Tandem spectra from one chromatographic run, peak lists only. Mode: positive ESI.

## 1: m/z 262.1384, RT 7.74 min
#m/z (Th)	height
184.9659	100.00
86.0987	47.80
84.0818	27.44
97.0271	19.45
158.9472	14.59
60.0841	9.72
71.0751	9.72
129.0977	9.72
130.0863	9.72
139.0838	9.72
166.9559	9.72
202.9862	9.72
60.0721	4.86
70.0258	4.86
70.0623	4.86
71.0657	4.86
76.0350	4.86
84.0406	4.86
88.0340	4.86
88.0433	4.86
99.0082	4.86
104.1130	4.86
130.0718	4.86
140.9411	4.86
147.0994	4.86
166.0583	4.86
182.0799	4.86
209.0896	4.86
244.0244	4.86

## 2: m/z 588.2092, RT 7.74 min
#m/z (Th)	height
70.0658	100.00
468.1647	100.00
469.1260	100.00
469.1716	100.00
487.1621	100.00
152.0488	50.00
184.0821	50.00
196.0866	50.00
246.1825	50.00
257.0799	50.00
304.1459	50.00
487.1807	50.00
526.1970	50.00
526.2228	50.00
584.3058	50.00
586.4240	50.00

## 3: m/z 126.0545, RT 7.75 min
#m/z (Th)	height
84.0496	100.00

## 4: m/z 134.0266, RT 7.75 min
#m/z (Th)	height
72.0821	100.00

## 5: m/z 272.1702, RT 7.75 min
#m/z (Th)	height
70.0647	100.00
86.0101	50.00
111.0736	50.00
116.0661	50.00
128.0158	50.00
150.9747	50.00
165.9859	50.00
168.0125	50.00
175.1112	50.00
175.1298	50.00
72.0761	25.00
85.0303	25.00
110.0644	25.00

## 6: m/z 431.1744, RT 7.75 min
#m/z (Th)	height
70.0635	100.00
284.1311	57.52
98.9858	38.35
148.0571	38.35
155.0857	38.35
259.0868	38.35
342.1416	38.35
431.1778	38.35
129.1009	19.18
167.0757	19.18
181.0877	19.18
187.0645	19.18
256.1233	19.18
284.0554	19.18
284.1075	19.18
325.2016	19.18
333.1534	19.18
334.1134	19.18
413.1365	19.18

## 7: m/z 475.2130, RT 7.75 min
#m/z (Th)	height
304.1606	100.00
175.1131	75.03
129.1088	50.00
269.1162	50.00
287.1330	50.00
304.1778	50.00
70.0635	25.00
102.0543	25.00
129.0977	25.00
172.0454	25.00
175.1298	25.00
226.1089	25.00
252.0957	25.00
343.1665	25.00
457.1717	25.00

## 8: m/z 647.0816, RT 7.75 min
#m/z (Th)	height
346.0228	100.00
324.0395	13.42
647.0721	13.42
328.0103	6.71
142.9417	3.35
184.0802	3.35
226.0624	3.35
244.9714	3.35
328.0307	3.35
344.9415	3.35
348.0647	3.35
425.9792	3.35
444.2692	3.35
444.2870	3.35
549.1215	3.35
611.0280	3.35
630.2291	3.35
645.0220	3.35

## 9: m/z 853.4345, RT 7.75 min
#m/z (Th)	height
853.4338	100.00
346.0228	4.74
448.9792	4.74
562.2788	4.74
595.2980	4.74
850.7758	4.74

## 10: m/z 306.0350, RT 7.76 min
#m/z (Th)	height
70.0634	100.00

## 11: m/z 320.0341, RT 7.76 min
#m/z (Th)	height
127.0588	100.00
126.0534	39.99
151.0505	39.99
169.0668	39.99
207.0260	39.99
249.0348	39.99
71.0632	20.00
84.0792	20.00
85.0470	20.00
108.0378	20.00
110.0289	20.00
126.0723	20.00
139.0538	20.00
201.0168	20.00
206.0062	20.00
274.9985	20.00
275.0241	20.00

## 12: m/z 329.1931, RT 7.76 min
#m/z (Th)	height
197.0952	100.00
98.9829	59.13
151.0989	59.13
70.0646	44.36
134.0734	29.57
152.0764	29.57
175.1241	29.57
180.0735	29.57
329.1920	29.57
80.9709	14.78
84.0483	14.78
97.0270	14.78
98.9746	14.78
98.9885	14.78
107.0527	14.78
109.0729	14.78
114.0507	14.78
116.0629	14.78
127.0825	14.78
129.0975	14.78
136.0822	14.78
155.0751	14.78
162.0625	14.78
175.1111	14.78
179.0867	14.78
239.1188	14.78
244.1581	14.78
265.1313	14.78
276.1298	14.78
295.1385	14.78

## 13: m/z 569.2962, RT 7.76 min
#m/z (Th)	height
343.2339	100.00
70.0658	75.80
343.2443	75.44
147.1146	30.32
227.1008	30.32
423.2107	30.32
555.7498	30.32
555.8160	30.32
556.2866	30.32
102.0471	15.16
120.0801	15.16
157.1363	15.16
185.1244	15.16
304.1260	15.16
304.1432	15.16
305.1316	15.16
324.0341	15.16
336.1608	15.16
401.1764	15.16
403.2083	15.16
440.2793	15.16
472.2413	15.16
477.2289	15.16
551.2404	15.16
555.7630	15.16
556.7805	15.16
561.2592	15.16

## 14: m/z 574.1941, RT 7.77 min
#m/z (Th)	height
574.1864	100.00
70.0693	11.01
473.1304	11.01
569.3009	11.01
120.0848	5.51
155.0733	5.51
256.1365	5.51
324.0569	5.51
344.2265	5.51
454.1327	5.51
455.1245	5.51
473.1579	5.51
522.9330	5.51
530.1979	5.51
556.1805	5.51
556.2070	5.51

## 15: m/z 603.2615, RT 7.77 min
#m/z (Th)	height
603.2542	100.00
284.0504	63.62
302.0490	28.56
168.0688	21.42
204.0946	21.42
126.0486	14.28
248.0334	14.28
266.0358	14.28
359.1678	14.28
359.1971	14.28
70.0587	7.14
168.0488	7.14
186.0662	7.14
186.0835	7.14
201.1044	7.14
204.0706	7.14
206.0163	7.14
213.0869	7.14
302.0637	7.14
359.1784	7.14
359.2237	7.14
496.2510	7.14
574.1763	7.14
574.2167	7.14
585.2263	7.14

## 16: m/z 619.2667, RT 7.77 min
#m/z (Th)	height
391.1941	100.00
70.0658	40.00
346.0251	40.00
391.1746	40.00
471.1823	40.00
175.1018	20.00
204.1368	20.00
284.0575	20.00
304.1162	20.00
328.0177	20.00
391.2107	20.00
421.2155	20.00
473.1518	20.00
473.1732	20.00
486.7586	20.00
489.1736	20.00
601.2368	20.00
617.3308	20.00

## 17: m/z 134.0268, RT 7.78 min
#m/z (Th)	height
88.0221	100.00

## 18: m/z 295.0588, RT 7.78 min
#m/z (Th)	height
116.0236	100.00
156.0075	100.00
214.0254	100.00
114.0012	66.65
156.0163	66.65
175.0070	66.65
186.0241	66.65
189.0357	66.65
241.0261	66.65
76.0410	33.33
86.9824	33.33
101.0008	33.33
102.9776	33.33
140.0083	33.33
160.0420	33.33
162.0196	33.33
174.0176	33.33
184.0610	33.33
185.0365	33.33
190.0126	33.33
192.0286	33.33
231.0460	33.33
259.0482	33.33

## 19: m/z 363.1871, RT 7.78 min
#m/z (Th)	height
136.0642	100.00
84.0856	39.99
147.1095	39.99
84.0418	20.00
129.0992	20.00
129.1071	20.00
130.0766	20.00
130.0894	20.00
184.0705	20.00
202.0941	20.00
230.0581	20.00
230.0752	20.00
248.0777	20.00
258.1443	20.00

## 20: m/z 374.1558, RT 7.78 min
#m/z (Th)	height
70.0634	100.00
102.0542	50.00
116.0660	50.00
130.0461	50.00
130.0894	50.00
209.0895	50.00
246.1140	50.00
84.0405	25.00
84.0727	25.00
85.0846	25.00
129.0960	25.00
136.0527	25.00
167.0774	25.00
168.0616	25.00
181.0819	25.00
210.0904	25.00
231.0888	25.00
241.0741	25.00
245.1054	25.00
245.1274	25.00
245.1692	25.00
356.1887	25.00

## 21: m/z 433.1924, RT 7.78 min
#m/z (Th)	height
129.1008	100.00
147.1095	100.00
130.0926	66.65
132.0634	66.65
262.1469	66.65
129.1071	33.33
209.0976	33.33
214.0336	33.33
226.1256	33.33
231.0503	33.33
244.1230	33.33
415.1723	33.33
433.1961	33.33

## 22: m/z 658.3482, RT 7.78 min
#m/z (Th)	height
658.3553	100.00
504.2783	28.37
297.1965	9.46
310.1820	9.46
324.0418	9.46
459.2770	9.46
526.2643	9.46
526.2997	9.46

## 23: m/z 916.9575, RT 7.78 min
#m/z (Th)	height
916.9467	100.00
914.0810	21.59

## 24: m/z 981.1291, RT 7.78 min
#m/z (Th)	height
981.1147	100.00
830.0970	31.15
846.1090	19.25
636.0628	15.39
652.0714	11.55
846.0681	11.55
636.0947	7.70
636.1337	7.70
652.0499	7.70
812.1103	7.70
812.1263	7.70
830.1416	7.70
963.1208	7.70
136.0593	3.85
152.0625	3.85
444.0616	3.85
444.0912	3.85
618.0853	3.85
652.1001	3.85
812.0822	3.85
828.0538	3.85
828.1265	3.85
846.0232	3.85
963.0859	3.85
963.1732	3.85
978.0316	3.85
978.0580	3.85

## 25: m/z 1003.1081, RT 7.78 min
#m/z (Th)	height
1003.0990	100.00
658.0777	20.59
852.0668	20.59
852.1119	20.59
623.3333	10.30
658.0452	10.30
868.0191	10.30
915.9385	10.30
981.0927	10.30
981.1587	10.30

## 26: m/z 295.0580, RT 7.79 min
#m/z (Th)	height
214.0112	100.00
74.0085	66.65
120.0772	66.65
130.0462	66.65
156.0111	66.65
162.0197	66.65
186.0243	66.65
192.0307	66.65
241.0220	66.65
70.0670	33.33
72.0797	33.33
84.0445	33.33
86.0935	33.33
86.9903	33.33
114.0028	33.33
116.0101	33.33
140.0167	33.33
144.0055	33.33
174.0270	33.33
221.0828	33.33
232.0962	33.33
241.0045	33.33

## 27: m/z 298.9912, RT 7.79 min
#m/z (Th)	height
131.0529	100.00
137.0628	100.00
178.0317	100.00
70.0658	50.00
76.0362	50.00
85.0381	50.00
85.0445	50.00
110.0703	50.00
112.0324	50.00
122.0206	50.00
124.0797	50.00
131.0433	50.00
132.0086	50.00
136.0545	50.00
160.0048	50.00
167.0958	50.00
177.0337	50.00
178.0410	50.00

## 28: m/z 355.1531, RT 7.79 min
#m/z (Th)	height
250.0828	100.00
136.0643	63.09
250.0962	50.44
84.0793	37.84
97.0285	37.84
177.0374	37.84
130.0462	25.22
250.1051	25.22
58.0709	12.61
69.0357	12.61
70.0658	12.61
73.0481	12.61
84.0393	12.61
131.0417	12.61
145.0292	12.61
227.1180	12.61
235.0255	12.61

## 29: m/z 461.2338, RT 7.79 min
#m/z (Th)	height
218.1486	100.00
244.0881	75.00
70.0611	25.00
84.0767	25.00
129.0977	25.00
130.0847	25.00
147.1028	25.00
184.0802	25.00
218.1320	25.00
244.1035	25.00
287.1307	25.00
315.1293	25.00
333.1586	25.00
348.0805	25.00
416.1411	25.00
443.2332	25.00

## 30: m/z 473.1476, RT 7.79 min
#m/z (Th)	height
473.1523	100.00
358.1223	24.32
353.1087	13.98
243.0880	9.42
456.1148	9.01
312.1331	6.71
226.0582	5.80
253.0404	4.64
340.1017	4.64
123.0472	3.48
143.0241	3.48
238.0837	3.48
253.0628	3.48
456.1358	3.48
72.0797	2.32
192.0735	2.32
220.0706	2.32
225.0853	2.32
252.0489	2.32
269.0771	2.32
270.0646	2.32
336.0839	2.32
340.1277	2.32
455.1190	2.32
70.0623	1.16
84.0806	1.16
136.0545	1.16
143.0341	1.16
204.0768	1.16
204.8967	1.16
212.0259	1.16
235.0815	1.16
238.0706	1.16
252.1025	1.16
270.1061	1.16
270.1223	1.16

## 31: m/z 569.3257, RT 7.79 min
#m/z (Th)	height
569.3284	100.00
343.2317	69.82
423.2141	15.81
555.7835	12.65
70.0635	9.49
197.1329	6.32
227.0968	6.32
325.2093	6.32
325.2346	6.32
477.2263	6.32
533.2899	6.32
551.3004	6.32
555.7968	6.32
556.2872	6.32
556.3071	6.32
567.5259	6.32
101.0743	3.16
120.0772	3.16
129.0993	3.16
129.1089	3.16
136.0676	3.16
141.1030	3.16
197.1191	3.16
215.1289	3.16
324.1483	3.16
374.2040	3.16
395.2293	3.16
403.8721	3.16
454.2710	3.16
472.2571	3.16
473.1309	3.16
551.3367	3.16
555.7504	3.16
556.7712	3.16

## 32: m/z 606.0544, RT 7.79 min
#m/z (Th)	height
346.0229	100.00
346.0412	48.54
60.0460	24.41
304.9945	24.41
569.3284	24.41
606.0538	24.41
136.0594	12.21
244.9868	12.21
248.0780	12.21
324.0320	12.21
343.2160	12.21
403.1608	12.21
486.2539	12.21
569.3485	12.21

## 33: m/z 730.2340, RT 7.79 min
#m/z (Th)	height
730.2420	100.00
428.0294	1.91
428.0526	1.91
70.0635	0.96
180.0869	0.96
429.0243	0.96
429.0737	0.96
681.3404	0.96
686.2828	0.96
712.2485	0.96

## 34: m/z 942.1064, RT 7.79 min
#m/z (Th)	height
942.0956	100.00
330.0521	16.65
330.0725	16.65
613.0410	16.65
136.0627	11.10
272.1608	11.10
613.0758	11.10
730.2192	11.10
307.0077	5.55
307.0545	5.55
613.0967	5.55
730.3293	5.55
730.3825	5.55
789.0113	5.55
789.0705	5.55
807.0212	5.55

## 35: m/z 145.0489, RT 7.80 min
#m/z (Th)	height
72.0773	100.00
62.9328	50.00

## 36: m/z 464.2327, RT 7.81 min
#m/z (Th)	height
261.1584	100.00
126.0488	31.03
226.1131	25.81
129.1057	18.07
226.1279	14.88
244.1254	14.88
244.1429	11.91
204.0888	8.93
243.1427	8.93
344.1929	8.93
84.0419	5.95
84.0818	5.95
130.0831	5.95
130.0927	5.95
138.0599	5.95
147.1079	5.95
184.0974	5.95
186.0664	5.95
209.0897	5.95
227.1095	5.95
243.1515	5.95
344.2112	5.95
368.1909	5.95
70.0647	2.98
87.0598	2.98
138.0450	2.98
157.0942	2.98
191.1146	2.98
203.0963	2.98
208.1134	2.98
209.1079	2.98
216.1028	2.98
233.1185	2.98
264.1166	2.98
267.1489	2.98
272.1446	2.98

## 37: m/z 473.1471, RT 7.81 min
#m/z (Th)	height
473.1461	100.00
243.0967	40.97
358.1090	18.92
123.0519	16.39
226.0666	13.85
353.1165	11.60
253.0404	9.67
238.0815	7.73
253.0605	5.80
456.1178	5.80
116.0752	3.87
137.0364	3.87
143.0274	3.87
156.0269	3.87
222.9316	3.87
225.0916	3.87
269.0724	3.87
340.1276	3.87
455.1309	3.87
70.0600	1.93
118.0624	1.93
126.0503	1.93
129.0945	1.93
143.0224	1.93
192.0774	1.93
220.0623	1.93
225.0684	1.93
225.1000	1.93
270.0668	1.93
270.0784	1.93
270.1223	1.93
285.1079	1.93
296.0883	1.93
312.0933	1.93
313.0746	1.93
314.1397	1.93

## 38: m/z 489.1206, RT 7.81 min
#m/z (Th)	height
489.1182	100.00
264.0344	20.48
70.0600	13.66
264.0481	13.66
374.1006	13.66
129.1009	6.83
139.0208	6.83
240.0848	6.83
284.0483	6.83
357.0806	6.83
360.0609	6.83
369.0651	6.83
378.0575	6.83
472.0830	6.83
472.1044	6.83
473.1370	6.83

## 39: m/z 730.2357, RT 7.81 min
#m/z (Th)	height
180.0963	100.00
727.9653	100.00
180.0812	66.67
204.0828	66.67
429.0300	66.67
546.2047	66.67
185.0940	33.33
195.0805	33.33
366.1311	33.33
428.0119	33.33
528.1684	33.33
528.1878	33.33
528.2072	33.33
546.2309	33.33
659.2900	33.33
712.1959	33.33
712.2447	33.33

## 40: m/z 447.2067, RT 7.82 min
#m/z (Th)	height
258.1446	100.00
70.0682	75.00
129.1009	50.00
129.1073	50.00
147.1148	50.00
276.1465	50.00
389.2153	50.00
84.0393	25.00
102.0571	25.00
126.0472	25.00
130.0831	25.00
144.0561	25.00
172.0547	25.00
235.1116	25.00
258.1626	25.00
290.1292	25.00

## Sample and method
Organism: Homo sapiens
Instrument: ABI Sciex 6600 TripleTOF
This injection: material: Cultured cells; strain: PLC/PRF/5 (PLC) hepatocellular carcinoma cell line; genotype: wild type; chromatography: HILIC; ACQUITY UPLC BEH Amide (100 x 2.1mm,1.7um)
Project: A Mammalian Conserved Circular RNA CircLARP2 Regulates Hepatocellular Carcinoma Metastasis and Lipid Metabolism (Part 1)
